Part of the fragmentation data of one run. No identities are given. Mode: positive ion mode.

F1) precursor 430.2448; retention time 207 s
81.068	10
87.044	6
102.090	10
115.038	13
123.118	12
140.067	6
159.063	24
216.122	100
217.127	14
430.245	20

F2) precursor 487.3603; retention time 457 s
107.083	4
158.965	4
181.082	4
263.045	7
319.109	8
375.173	15
377.181	4
431.223	5
432.226	4
487.362	100

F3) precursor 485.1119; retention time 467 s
485.112	100

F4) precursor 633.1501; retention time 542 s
90.977	2
123.041	3
158.962	7
197.078	2
200.952	2
226.952	11
279.120	1
283.049	1
362.848	2
633.150	100

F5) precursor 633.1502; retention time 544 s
90.973	5
123.041	9
158.963	18
191.068	4
197.076	7
226.876	7
226.950	35
251.123	5
294.861	4
633.150	100

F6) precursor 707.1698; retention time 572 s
174.954	2
181.082	2
184.072	31
200.951	12
226.951	8
227.956	2
252.873	3
310.925	2
368.889	2
707.169	100

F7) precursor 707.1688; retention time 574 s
158.962	13
174.950	10
184.072	100
185.076	6
197.075	6
200.951	45
216.919	7
226.949	27
336.928	7
707.169	93

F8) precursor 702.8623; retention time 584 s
158.964	13
184.072	55
185.075	6
200.952	7
216.926	6
226.950	100
227.953	5
237.108	5
294.938	6
362.925	15

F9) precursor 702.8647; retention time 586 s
90.977	9
123.040	6
158.962	21
184.072	72
200.950	18
226.950	100
227.952	6
294.939	5
362.925	14
430.917	5

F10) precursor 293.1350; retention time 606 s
83.083	3
90.976	100
158.964	20
177.090	6
179.067	9
191.104	4
218.187	4
226.946	7
237.111	17
293.137	5

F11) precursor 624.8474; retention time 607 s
158.962	7
200.951	10
216.921	12
218.918	4
226.950	23
477.984	4
540.004	10
558.017	5
622.029	100
623.032	17

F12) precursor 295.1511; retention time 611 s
90.976	100
158.963	27
179.067	19
195.096	9
223.095	5
226.946	10
235.089	7
235.128	5
237.104	13
295.153	14

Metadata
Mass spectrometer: maXis
Study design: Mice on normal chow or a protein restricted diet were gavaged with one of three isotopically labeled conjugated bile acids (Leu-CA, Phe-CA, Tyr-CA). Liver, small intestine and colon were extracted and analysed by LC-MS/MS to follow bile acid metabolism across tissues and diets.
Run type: blank
Method: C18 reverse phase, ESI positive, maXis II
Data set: Isotopically Labeled Bile Acid Gavage Experiment
MassIVE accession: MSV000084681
